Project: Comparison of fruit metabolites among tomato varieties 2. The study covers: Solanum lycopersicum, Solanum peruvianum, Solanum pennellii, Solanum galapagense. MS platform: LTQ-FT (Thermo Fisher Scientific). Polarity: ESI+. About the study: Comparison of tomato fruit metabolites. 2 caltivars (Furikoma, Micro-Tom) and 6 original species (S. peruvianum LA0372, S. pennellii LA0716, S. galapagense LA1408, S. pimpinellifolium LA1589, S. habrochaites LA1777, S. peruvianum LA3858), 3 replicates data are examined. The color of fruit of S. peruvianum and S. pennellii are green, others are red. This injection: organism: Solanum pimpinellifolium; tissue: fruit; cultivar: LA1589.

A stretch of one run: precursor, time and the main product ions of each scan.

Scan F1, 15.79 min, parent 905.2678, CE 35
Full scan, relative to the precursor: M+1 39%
887.014 | 33 / 830.206 | 40 /
775.950 | 49 / 743.078 | 999 /
742.220 | 274 / 614.076 | 79 /
612.931 | 50 / 581.098 | 112 /
580.001 | 71 / 470.004 | 52 /
309.202 | 207 / 308.122 | 565 /
274.061 | 53 / 273.077 | 100

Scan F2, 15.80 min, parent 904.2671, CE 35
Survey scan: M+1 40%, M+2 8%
886.227 | 24 / 829.280 | 27 /
774.982 | 57 / 741.998 | 999 /
613.031 | 81 / 579.954 | 119 /
470.143 | 95 / 435.078 | 58 /
341.176 | 27 / 308.144 | 531 /
273.183 | 95

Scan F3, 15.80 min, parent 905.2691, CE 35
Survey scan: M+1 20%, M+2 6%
830.135 | 48 / 776.131 | 72 /
743.089 | 999 / 742.068 | 338 /
614.038 | 85 / 581.090 | 90 /
580.046 | 54 / 471.172 | 48 /
470.068 | 63 / 435.192 | 34 /
309.167 | 213 / 308.069 | 482 /
274.219 | 56 / 273.164 | 64

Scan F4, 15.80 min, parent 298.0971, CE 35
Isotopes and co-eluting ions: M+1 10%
253.103 | 82 / 163.056 | 67 /
145.110 | 23 / 136.033 | 999

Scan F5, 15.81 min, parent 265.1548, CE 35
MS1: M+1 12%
248.133 | 999 / 206.140 | 220 /
177.083 | 833 / 152.135 | 86 /
114.123 | 127 / 98.050 | 31

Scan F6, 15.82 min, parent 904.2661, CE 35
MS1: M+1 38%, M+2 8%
886.071 | 25 / 829.177 | 37 /
774.993 | 58 / 741.996 | 999 /
667.118 | 28 / 612.985 | 94 /
579.944 | 128 / 574.146 | 25 /
470.010 | 94 / 435.172 | 39 /
341.080 | 35 / 308.210 | 541 /
273.123 | 94

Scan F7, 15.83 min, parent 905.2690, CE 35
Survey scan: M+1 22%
886.828 | 40 / 776.118 | 57 /
743.128 | 999 / 742.223 | 318 /
614.027 | 57 / 581.079 | 142 /
579.998 | 70 / 471.080 | 43 /
470.217 | 41 / 435.926 | 54 /
309.206 | 193 / 308.092 | 411 /
274.282 | 47 / 273.176 | 90

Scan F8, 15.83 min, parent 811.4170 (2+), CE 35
1222.491 | 81 / 1166.578 | 57 /
1165.489 | 174 / 1164.485 | 76 /
1066.501 | 85 / 793.731 | 88 /
788.498 | 273 / 737.451 | 310 /
736.812 | 999 / 727.999 | 66 /
722.898 | 116 / 680.498 | 540 /
679.814 | 90 / 666.454 | 154

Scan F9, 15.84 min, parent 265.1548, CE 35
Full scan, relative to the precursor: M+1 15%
248.160 | 999 / 206.126 | 203 /
177.123 | 806 / 152.142 | 74 /
115.083 | 97 / 114.109 | 114 /
98.101 | 28

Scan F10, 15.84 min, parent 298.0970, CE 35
253.080 | 86 / 163.031 | 65 /
144.942 | 24 / 136.058 | 999

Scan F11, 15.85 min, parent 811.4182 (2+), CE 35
1222.445 | 63 / 1165.606 | 157 /
1164.609 | 68 / 1066.478 | 53 /
802.081 | 46 / 793.597 | 103 /
788.902 | 97 / 788.291 | 120 /
738.090 | 42 / 736.929 | 999 /
722.730 | 81 / 680.483 | 417 /
679.871 | 97 / 666.532 | 93

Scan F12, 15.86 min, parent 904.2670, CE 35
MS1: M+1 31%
868.082 | 33 / 829.148 | 35 /
774.930 | 62 / 741.992 | 999 /
613.052 | 94 / 579.996 | 146 /
574.207 | 29 / 470.183 | 86 /
435.093 | 62 / 412.117 | 20 /
341.128 | 33 / 308.092 | 559 /
273.175 | 84

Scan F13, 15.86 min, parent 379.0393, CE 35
310.974 | 999 / 309.977 | 316

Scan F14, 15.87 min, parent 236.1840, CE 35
166.186 | 106 / 86.073 | 999

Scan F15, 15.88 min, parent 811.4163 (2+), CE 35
1222.495 | 85 / 1165.519 | 170 /
1164.543 | 83 / 1066.562 | 65 /
794.033 | 75 / 788.940 | 91 /
788.321 | 147 / 737.055 | 999 /
736.426 | 233 / 723.555 | 81 /
722.771 | 119 / 680.515 | 465 /
679.890 | 127 / 666.539 | 136

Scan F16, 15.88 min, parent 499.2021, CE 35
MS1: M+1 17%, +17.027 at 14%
489.887 | 675 / 484.052 | 245 /
481.173 | 538 / 456.545 | 321 /
453.191 | 384 / 439.013 | 198 /
429.865 | 167 / 427.205 | 189 /
426.106 | 425 / 424.270 | 293 /
411.296 | 625 / 348.257 | 185 /
337.158 | 999 / 313.144 | 254

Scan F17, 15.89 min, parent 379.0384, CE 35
310.984 | 999 / 310.008 | 318

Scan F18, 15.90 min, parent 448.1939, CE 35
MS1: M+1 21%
431.259 | 138 / 430.135 | 496 /
413.213 | 70 / 406.133 | 487 /
402.313 | 36 / 388.187 | 81 /
385.264 | 23 / 319.227 | 313 /
302.123 | 78 / 301.143 | 754 /
284.131 | 548 / 277.238 | 106 /
259.125 | 999

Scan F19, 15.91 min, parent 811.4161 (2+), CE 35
1222.512 | 57 / 1165.518 | 168 /
1164.492 | 65 / 1066.470 | 62 /
802.243 | 48 / 793.691 | 68 /
789.152 | 45 / 788.338 | 140 /
736.908 | 999 / 728.087 | 48 /
722.940 | 152 / 681.017 | 130 /
680.297 | 364 / 666.242 | 102

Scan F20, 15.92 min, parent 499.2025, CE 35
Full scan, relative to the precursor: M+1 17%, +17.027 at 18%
489.468 | 486 / 487.794 | 306 /
481.302 | 999 / 463.269 | 158 /
452.862 | 147 / 439.215 | 169 /
437.374 | 252 / 411.253 | 157 /
405.927 | 161 / 393.232 | 186 /
337.163 | 884 / 313.238 | 799 /
301.207 | 368 / 175.166 | 144

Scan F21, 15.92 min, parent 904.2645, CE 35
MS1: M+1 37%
886.152 | 31 / 829.045 | 48 /
775.072 | 151 / 742.099 | 693 /
613.055 | 87 / 580.108 | 60 /
470.210 | 29 / 434.867 | 64 /
412.080 | 24 / 339.293 | 23 /
308.059 | 999 / 291.135 | 22 /
273.229 | 299

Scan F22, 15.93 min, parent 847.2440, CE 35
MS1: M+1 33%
829.072 | 27 / 685.037 | 999 /
555.984 | 51 / 522.873 | 93 /
435.113 | 66 / 413.036 | 72 /
355.143 | 26 / 273.129 | 154 /
251.149 | 238

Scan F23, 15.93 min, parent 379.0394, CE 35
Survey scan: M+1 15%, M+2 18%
310.969 | 999 / 310.007 | 308

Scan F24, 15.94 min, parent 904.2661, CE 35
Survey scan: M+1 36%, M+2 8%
886.148 | 28 / 829.137 | 71 /
775.004 | 162 / 741.948 | 602 /
612.927 | 74 / 596.956 | 23 /
580.068 | 66 / 470.173 | 24 /
434.964 | 103 / 417.190 | 30 /
308.128 | 999 / 273.225 | 277

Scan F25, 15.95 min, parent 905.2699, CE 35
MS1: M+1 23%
830.174 | 79 / 776.066 | 210 /
743.137 | 692 / 742.208 | 221 /
613.998 | 79 / 613.108 | 66 /
597.927 | 51 / 581.068 | 67 /
579.992 | 57 / 435.128 | 49 /
309.209 | 465 / 308.095 | 999 /
274.139 | 137 / 273.186 | 315

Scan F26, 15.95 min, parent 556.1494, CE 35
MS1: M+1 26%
435.070 | 999 / 417.230 | 111 /
399.054 | 55 / 339.143 | 40 /
315.111 | 31 / 297.069 | 52

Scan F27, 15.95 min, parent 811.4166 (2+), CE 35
1222.560 | 91 / 1166.443 | 72 /
1165.550 | 169 / 1164.551 | 92 /
1066.409 | 91 / 794.005 | 83 /
788.531 | 202 / 737.469 | 284 /
736.764 | 999 / 723.029 | 174 /
681.004 | 134 / 680.231 | 500 /
666.464 | 147 / 665.762 | 44

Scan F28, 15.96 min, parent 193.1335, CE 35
176.095 | 999 / 161.044 | 22

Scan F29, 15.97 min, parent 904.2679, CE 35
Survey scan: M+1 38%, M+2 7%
829.175 | 57 / 775.006 | 154 /
741.968 | 594 / 613.055 | 59 /
597.066 | 35 / 580.007 | 58 /
574.188 | 25 / 470.061 | 21 /
434.901 | 45 / 308.126 | 999 /
273.101 | 272

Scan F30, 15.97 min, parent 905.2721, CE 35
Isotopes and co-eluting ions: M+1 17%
887.116 | 59 / 830.095 | 58 /
775.956 | 243 / 743.082 | 762 /
741.994 | 137 / 614.031 | 92 /
613.029 | 68 / 581.110 | 72 /
435.918 | 67 / 434.814 | 48 /
309.192 | 357 / 308.134 | 999 /
274.179 | 120 / 273.123 | 365

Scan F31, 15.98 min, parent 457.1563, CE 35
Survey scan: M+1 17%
448.129 | 155 / 439.092 | 999 /
428.206 | 82 / 421.155 | 597 /
409.067 | 150 / 403.113 | 247 /
390.967 | 96 / 379.411 | 175 /
378.801 | 317 / 376.099 | 85 /
327.371 | 200 / 325.094 | 416 /
268.128 | 182 / 241.178 | 109

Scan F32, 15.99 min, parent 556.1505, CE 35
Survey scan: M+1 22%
435.030 | 999 / 417.086 | 123 /
399.054 | 48 / 339.174 | 45 /
315.134 | 30 / 297.144 | 58

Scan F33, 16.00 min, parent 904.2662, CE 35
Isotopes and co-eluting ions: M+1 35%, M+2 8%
886.251 | 25 / 829.205 | 73 /
775.017 | 141 / 742.036 | 904 /
667.195 | 23 / 613.055 | 93 /
580.051 | 121 / 574.187 | 46 /
470.161 | 40 / 434.824 | 81 /
308.088 | 999 / 273.156 | 278

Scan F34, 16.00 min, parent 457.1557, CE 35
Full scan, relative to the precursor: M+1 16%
443.335 | 199 / 440.442 | 290 /
439.833 | 310 / 439.045 | 965 /
421.160 | 805 / 409.094 | 288 /
403.238 | 255 / 379.164 | 667 /
324.988 | 452 / 313.367 | 276 /
309.770 | 234 / 295.019 | 611 /
268.206 | 999 / 229.140 | 326

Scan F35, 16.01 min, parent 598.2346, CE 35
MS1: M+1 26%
580.092 | 33 / 535.375 | 37 /
456.842 | 350 / 456.132 | 57 /
435.033 | 49 / 420.774 | 56 /
324.938 | 999 / 295.093 | 839 /
288.862 | 107 / 271.036 | 74 /
259.002 | 117 / 253.027 | 29 /
241.107 | 93 / 223.012 | 40

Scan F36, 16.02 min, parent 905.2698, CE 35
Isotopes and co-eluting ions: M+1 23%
830.205 | 82 / 776.031 | 118 /
743.022 | 999 / 742.120 | 321 /
614.001 | 108 / 613.094 | 54 /
581.065 | 163 / 580.025 | 98 /
575.189 | 64 / 470.163 | 35 /
309.082 | 285 / 308.065 | 801 /
274.174 | 127 / 273.069 | 221

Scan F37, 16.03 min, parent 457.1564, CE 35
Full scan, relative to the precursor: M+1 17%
440.296 | 141 / 439.195 | 449 /
423.952 | 97 / 421.024 | 186 /
409.090 | 105 / 379.148 | 95 /
375.741 | 81 / 325.025 | 334 /
310.194 | 114 / 295.055 | 231 /
268.115 | 999 / 229.148 | 272 /
190.175 | 83 / 162.978 | 103

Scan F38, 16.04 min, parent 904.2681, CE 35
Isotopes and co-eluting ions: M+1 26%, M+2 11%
829.169 | 50 / 774.894 | 105 /
742.159 | 999 / 741.516 | 54 /
667.210 | 24 / 613.081 | 102 /
579.927 | 208 / 574.119 | 57 /
470.199 | 67 / 451.096 | 21 /
434.920 | 30 / 412.142 | 26 /
308.090 | 771 / 273.092 | 164

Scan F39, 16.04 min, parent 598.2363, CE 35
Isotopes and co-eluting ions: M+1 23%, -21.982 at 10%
579.988 | 41 / 535.603 | 48 /
469.489 | 32 / 456.681 | 428 /
436.304 | 68 / 435.306 | 128 /
420.980 | 30 / 418.139 | 43 /
337.062 | 27 / 324.957 | 999 /
294.999 | 843 / 289.213 | 37 /
259.014 | 102 / 241.170 | 48

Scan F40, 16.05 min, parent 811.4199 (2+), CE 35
1222.475 | 74 / 1166.526 | 54 /
1165.508 | 180 / 1164.470 | 91 /
1066.434 | 74 / 794.081 | 71 /
793.309 | 64 / 788.533 | 207 /
737.385 | 315 / 736.765 | 999 /
722.774 | 132 / 680.999 | 141 /
680.226 | 473 / 666.354 | 143

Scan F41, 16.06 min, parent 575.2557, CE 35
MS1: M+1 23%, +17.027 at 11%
565.988 | 999 / 557.038 | 349 /
548.444 | 314 / 537.809 | 109 /
531.473 | 128 / 529.418 | 116 /
500.403 | 158 / 493.695 | 287 /
481.888 | 200 / 461.300 | 196 /
407.165 | 460 / 394.460 | 150 /
377.334 | 184 / 228.266 | 188

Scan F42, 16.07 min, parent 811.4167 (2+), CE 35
1222.574 | 78 / 1166.600 | 64 /
1165.520 | 198 / 1164.557 | 84 /
1066.469 | 84 / 794.466 | 62 /
793.691 | 102 / 788.948 | 62 /
788.336 | 148 / 737.210 | 999 /
736.585 | 398 / 723.123 | 129 /
680.405 | 625 / 666.213 | 118

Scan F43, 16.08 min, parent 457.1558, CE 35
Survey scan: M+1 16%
448.258 | 150 / 440.373 | 266 /
439.151 | 433 / 435.314 | 78 /
430.774 | 106 / 421.170 | 109 /
411.009 | 101 / 397.289 | 118 /
395.181 | 101 / 375.834 | 289 /
295.103 | 144 / 268.159 | 999 /
229.224 | 368 / 190.098 | 169

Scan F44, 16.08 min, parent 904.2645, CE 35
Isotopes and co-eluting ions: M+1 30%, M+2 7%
829.182 | 46 / 774.969 | 91 /
741.992 | 999 / 667.330 | 30 /
613.051 | 94 / 580.130 | 129 /
574.380 | 24 / 573.720 | 21 /
470.149 | 58 / 435.124 | 37 /
308.083 | 818 / 273.145 | 260

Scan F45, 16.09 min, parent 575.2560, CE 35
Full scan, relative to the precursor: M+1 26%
566.544 | 409 / 565.791 | 692 /
557.774 | 563 / 556.826 | 623 /
529.214 | 472 / 500.167 | 412 /
483.154 | 255 / 479.821 | 258 /
461.920 | 287 / 461.232 | 453 /
442.421 | 289 / 410.109 | 344 /
407.041 | 999 / 363.437 | 356

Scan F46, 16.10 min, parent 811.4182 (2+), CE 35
1222.562 | 80 / 1166.596 | 65 /
1165.481 | 239 / 1164.373 | 79 /
1066.437 | 95 / 793.676 | 105 /
789.060 | 80 / 788.360 | 187 /
737.490 | 400 / 736.789 | 999 /
722.884 | 140 / 681.102 | 137 /
680.271 | 606 / 666.509 | 137

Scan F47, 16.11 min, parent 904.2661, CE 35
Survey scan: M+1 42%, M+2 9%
829.190 | 81 / 775.002 | 106 /
742.073 | 790 / 667.208 | 29 /
613.012 | 85 / 580.060 | 115 /
574.264 | 30 / 470.081 | 34 /
434.947 | 86 / 308.174 | 999 /
291.084 | 22 / 289.920 | 21 /
273.203 | 256

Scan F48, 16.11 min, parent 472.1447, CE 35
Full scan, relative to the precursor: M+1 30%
325.015 | 226 / 324.334 | 27 /
310.058 | 101 / 181.055 | 34 /
163.015 | 999 / 145.077 | 30

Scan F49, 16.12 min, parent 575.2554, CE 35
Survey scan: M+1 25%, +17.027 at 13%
566.441 | 220 / 565.814 | 500 /
557.276 | 614 / 507.009 | 176 /
499.929 | 999 / 484.841 | 302 /
483.969 | 239 / 461.336 | 583 /
412.913 | 195 / 407.263 | 172 /
342.246 | 358 / 336.198 | 209 /
300.100 | 336 / 227.866 | 386

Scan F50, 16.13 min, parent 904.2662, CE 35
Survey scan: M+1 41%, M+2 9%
886.194 | 23 / 829.163 | 83 /
774.999 | 107 / 742.068 | 668 /
612.980 | 95 / 580.050 | 109 /
470.201 | 27 / 434.957 | 66 /
412.176 | 23 / 308.117 | 999 /
290.299 | 36 / 273.112 | 239

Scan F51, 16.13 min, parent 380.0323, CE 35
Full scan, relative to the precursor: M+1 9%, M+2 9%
311.971 | 999

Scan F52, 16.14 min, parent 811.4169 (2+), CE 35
1222.508 | 80 / 1166.529 | 53 /
1165.486 | 156 / 1164.547 | 55 /
1066.473 | 59 / 802.159 | 48 /
793.961 | 76 / 788.516 | 196 /
737.912 | 62 / 736.918 | 999 /
723.020 | 151 / 680.997 | 148 /
680.257 | 410 / 666.245 | 122

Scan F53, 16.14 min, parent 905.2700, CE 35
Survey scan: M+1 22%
830.153 | 90 / 776.025 | 147 /
743.030 | 840 / 741.978 | 144 /
613.900 | 53 / 598.055 | 30 /
581.027 | 85 / 580.159 | 46 /
435.814 | 68 / 434.735 | 58 /
309.175 | 386 / 308.096 | 999 /
274.160 | 141 / 273.081 | 247

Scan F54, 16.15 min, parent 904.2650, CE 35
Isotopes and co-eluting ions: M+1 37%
829.160 | 99 / 774.939 | 112 /
742.098 | 804 / 667.179 | 20 /
612.908 | 65 / 580.055 | 98 /
574.198 | 23 / 435.044 | 50 /
308.107 | 999 / 290.120 | 24 /
273.145 | 247

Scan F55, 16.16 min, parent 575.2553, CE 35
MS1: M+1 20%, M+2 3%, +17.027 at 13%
565.950 | 222 / 558.434 | 210 /
557.172 | 604 / 553.414 | 342 /
520.995 | 254 / 500.175 | 999 /
499.536 | 259 / 498.474 | 225 /
482.068 | 245 / 445.989 | 277 /
411.183 | 661 / 343.213 | 249 /
336.104 | 750 / 300.108 | 490

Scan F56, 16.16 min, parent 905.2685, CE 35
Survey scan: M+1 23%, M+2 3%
830.235 | 129 / 776.189 | 128 /
775.299 | 64 / 743.032 | 761 /
742.223 | 301 / 613.964 | 76 /
580.900 | 80 / 579.965 | 54 /
435.944 | 52 / 435.023 | 55 /
309.250 | 394 / 308.125 | 999 /
274.148 | 180 / 273.109 | 262

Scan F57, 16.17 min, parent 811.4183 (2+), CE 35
1222.545 | 72 / 1166.551 | 64 /
1165.515 | 177 / 1164.523 | 84 /
1066.397 | 66 / 802.075 | 59 /
793.684 | 128 / 788.515 | 266 /
737.496 | 372 / 736.735 | 999 /
723.063 | 102 / 680.967 | 211 /
680.258 | 476 / 666.201 | 157

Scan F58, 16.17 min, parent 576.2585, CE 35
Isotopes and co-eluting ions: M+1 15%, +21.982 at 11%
562.077 | 319 / 558.335 | 999 /
556.143 | 334 / 525.922 | 338 /
501.058 | 618 / 498.527 | 312 /
493.031 | 722 / 475.901 | 311 /
413.979 | 534 / 412.167 | 347 /
411.298 | 564 / 396.123 | 372 /
366.326 | 328 / 365.097 | 440

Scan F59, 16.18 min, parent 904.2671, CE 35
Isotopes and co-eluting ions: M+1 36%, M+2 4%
886.211 | 36 / 829.028 | 95 /
775.002 | 97 / 742.076 | 720 /
612.926 | 83 / 596.878 | 21 /
580.041 | 101 / 573.966 | 21 /
469.975 | 21 / 434.978 | 76 /
308.148 | 999 / 273.200 | 238

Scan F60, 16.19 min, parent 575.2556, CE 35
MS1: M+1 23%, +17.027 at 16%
565.868 | 206 / 563.069 | 152 /
557.027 | 919 / 546.688 | 261 /
500.114 | 999 / 446.026 | 207 /
429.190 | 263 / 428.240 | 259 /
427.045 | 153 / 411.093 | 402 /
354.255 | 245 / 300.169 | 432 /
298.220 | 130 / 291.069 | 277

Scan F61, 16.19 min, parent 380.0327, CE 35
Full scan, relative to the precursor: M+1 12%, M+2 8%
311.941 | 999

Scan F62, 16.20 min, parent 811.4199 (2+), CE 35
1222.505 | 71 / 1166.589 | 47 /
1165.526 | 171 / 1164.567 | 91 /
1066.554 | 73 / 1065.546 | 49 /
802.055 | 39 / 794.064 | 79 /
788.481 | 229 / 737.030 | 999 /
736.414 | 210 / 722.939 | 176 /
680.358 | 635 / 666.257 | 108

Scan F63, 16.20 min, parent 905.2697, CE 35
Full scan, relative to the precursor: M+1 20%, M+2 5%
887.111 | 87 / 830.247 | 113 /
776.076 | 146 / 743.002 | 852 /
742.110 | 249 / 614.066 | 75 /
581.021 | 66 / 579.905 | 67 /
436.104 | 37 / 435.275 | 45 /
309.171 | 421 / 308.028 | 999 /
274.277 | 142 / 273.106 | 209

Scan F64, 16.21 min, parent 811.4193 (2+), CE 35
1222.543 | 67 / 1166.561 | 50 /
1165.527 | 147 / 1164.642 | 104 /
1066.485 | 64 / 793.749 | 104 /
788.533 | 232 / 737.473 | 265 /
736.779 | 999 / 728.601 | 43 /
722.961 | 175 / 680.915 | 112 /
680.220 | 491 / 666.227 | 147

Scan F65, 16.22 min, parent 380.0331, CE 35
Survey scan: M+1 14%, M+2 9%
311.960 | 999

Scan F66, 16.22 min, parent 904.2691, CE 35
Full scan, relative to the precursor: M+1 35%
886.035 | 38 / 867.552 | 45 /
829.154 | 69 / 774.950 | 119 /
742.165 | 588 / 741.564 | 53 /
612.951 | 61 / 596.923 | 43 /
580.142 | 80 / 579.399 | 42 /
561.096 | 50 / 435.052 | 46 /
308.105 | 999 / 273.015 | 185

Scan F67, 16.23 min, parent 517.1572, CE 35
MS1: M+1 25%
507.723 | 48 / 506.079 | 45 /
504.679 | 101 / 499.176 | 55 /
452.004 | 97 / 427.472 | 58 /
388.056 | 426 / 371.422 | 46 /
355.764 | 41 / 354.933 | 244 /
324.779 | 466 / 245.157 | 57 /
242.215 | 205 / 163.169 | 999

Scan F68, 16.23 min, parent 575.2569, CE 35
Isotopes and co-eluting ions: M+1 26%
562.029 | 230 / 557.100 | 985 /
553.733 | 301 / 547.990 | 189 /
539.323 | 259 / 499.983 | 999 /
482.240 | 216 / 446.114 | 360 /
429.290 | 218 / 428.240 | 323 /
354.037 | 215 / 336.284 | 217 /
327.116 | 204 / 300.251 | 156

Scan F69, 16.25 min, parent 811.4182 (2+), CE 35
1222.630 | 92 / 1166.557 | 64 /
1165.518 | 193 / 1164.476 | 86 /
1066.450 | 80 / 794.086 | 65 /
788.577 | 217 / 737.495 | 398 /
736.749 | 999 / 728.140 | 72 /
722.822 | 148 / 680.449 | 574 /
679.816 | 114 / 666.533 | 166

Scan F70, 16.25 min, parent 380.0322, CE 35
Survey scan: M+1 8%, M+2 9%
311.927 | 999

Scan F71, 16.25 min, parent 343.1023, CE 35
334.095 | 389 / 325.250 | 67 /
311.320 | 27 / 298.313 | 34 /
274.254 | 26 / 228.224 | 47 /
181.081 | 999 / 163.129 | 599 /
145.096 | 28

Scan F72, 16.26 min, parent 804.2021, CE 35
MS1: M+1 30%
729.571 | 64 / 682.979 | 209 /
673.181 | 30 / 642.020 | 517 /
520.936 | 999 / 503.102 | 126 /
485.107 | 119 / 400.981 | 26 /
383.042 | 32 / 381.139 | 76 /
339.055 | 67 / 315.043 | 57 /
297.256 | 31 / 273.086 | 964

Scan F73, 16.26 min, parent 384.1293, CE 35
375.081 | 427 / 366.778 | 154 /
366.155 | 897 / 348.420 | 152 /
339.321 | 168 / 338.012 | 239 /
330.802 | 169 / 316.076 | 997 /
314.868 | 489 / 304.218 | 175 /
293.993 | 208 / 288.294 | 166 /
222.057 | 999 / 147.163 | 414

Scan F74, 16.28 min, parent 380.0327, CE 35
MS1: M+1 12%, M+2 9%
311.956 | 999

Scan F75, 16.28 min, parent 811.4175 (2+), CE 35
1222.469 | 58 / 1166.497 | 48 /
1165.526 | 118 / 1164.638 | 70 /
1066.398 | 61 / 793.463 | 50 /
789.071 | 41 / 788.319 | 124 /
737.976 | 43 / 736.944 | 999 /
722.936 | 99 / 681.009 | 140 /
680.264 | 350 / 666.215 | 119

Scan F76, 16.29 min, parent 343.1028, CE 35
334.359 | 853 / 333.749 | 302 /
325.916 | 86 / 325.110 | 279 /
320.019 | 64 / 311.094 | 35 /
296.764 | 30 / 278.990 | 32 /
274.981 | 78 / 274.149 | 46 /
261.127 | 34 / 228.134 | 103 /
181.115 | 999 / 163.152 | 565

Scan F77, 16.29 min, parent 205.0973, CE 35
188.049 | 999

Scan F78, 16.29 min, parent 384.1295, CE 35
375.004 | 417 / 370.003 | 169 /
367.224 | 195 / 366.352 | 997 /
353.260 | 167 / 339.142 | 289 /
338.177 | 335 / 326.297 | 227 /
316.092 | 840 / 315.108 | 353 /
222.157 | 999 / 213.231 | 157 /
148.046 | 234 / 147.121 | 217

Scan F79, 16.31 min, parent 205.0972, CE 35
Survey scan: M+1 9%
188.100 | 999

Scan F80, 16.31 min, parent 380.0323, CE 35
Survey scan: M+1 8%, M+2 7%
311.946 | 999

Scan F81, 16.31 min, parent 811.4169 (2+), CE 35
1222.577 | 62 / 1165.552 | 133 /
1164.497 | 60 / 1066.346 | 41 /
793.695 | 77 / 788.522 | 208 /
737.911 | 37 / 736.908 | 999 /
728.037 | 53 / 723.560 | 33 /
722.739 | 87 / 680.963 | 109 /
680.194 | 375 / 666.216 | 95

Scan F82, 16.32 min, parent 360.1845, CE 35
342.085 | 999 / 325.176 | 22 /
324.153 | 167 / 307.073 | 23 /
306.121 | 154 / 289.153 | 24 /
221.115 | 51 / 203.234 | 35 /
185.189 | 52

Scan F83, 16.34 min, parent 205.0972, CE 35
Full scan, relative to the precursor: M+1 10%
188.087 | 999

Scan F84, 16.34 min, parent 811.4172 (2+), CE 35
1222.509 | 97 / 1165.537 | 211 /
1164.505 | 99 / 1066.520 | 97 /
802.011 | 56 / 794.026 | 128 /
788.498 | 237 / 737.485 | 312 /
736.776 | 999 / 727.935 | 58 /
723.451 | 67 / 722.779 | 136 /
680.426 | 619 / 666.618 | 178

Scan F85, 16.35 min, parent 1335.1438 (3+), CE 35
1503.533 | 449 / 1317.851 | 753 /
1312.848 | 452 / 1309.247 | 540 /
1287.159 | 452 / 1285.870 | 999 /
1273.993 | 539 / 1269.458 | 498 /
1264.903 | 464 / 1263.335 | 416 /
1256.354 | 448 / 1252.448 | 473 /
1250.007 | 425 / 1244.159 | 492

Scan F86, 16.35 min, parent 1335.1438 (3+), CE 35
1728.821 | 646 / 1670.193 | 265 /
1644.604 | 372 / 1624.831 | 203 /
1560.784 | 306 / 1439.120 | 273 /
1417.509 | 164 / 1360.274 | 319 /
1317.274 | 288 / 1311.113 | 377 /
1304.657 | 238 / 1285.376 | 340 /
1278.552 | 999 / 1264.467 | 748

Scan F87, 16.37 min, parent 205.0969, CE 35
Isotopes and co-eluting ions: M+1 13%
188.139 | 999

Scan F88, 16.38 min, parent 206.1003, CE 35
189.020 | 999

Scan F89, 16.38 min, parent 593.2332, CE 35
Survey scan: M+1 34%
205.165 | 999 / 188.117 | 496

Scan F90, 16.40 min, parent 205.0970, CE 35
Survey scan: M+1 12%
188.065 | 999

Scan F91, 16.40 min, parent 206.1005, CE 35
189.099 | 999
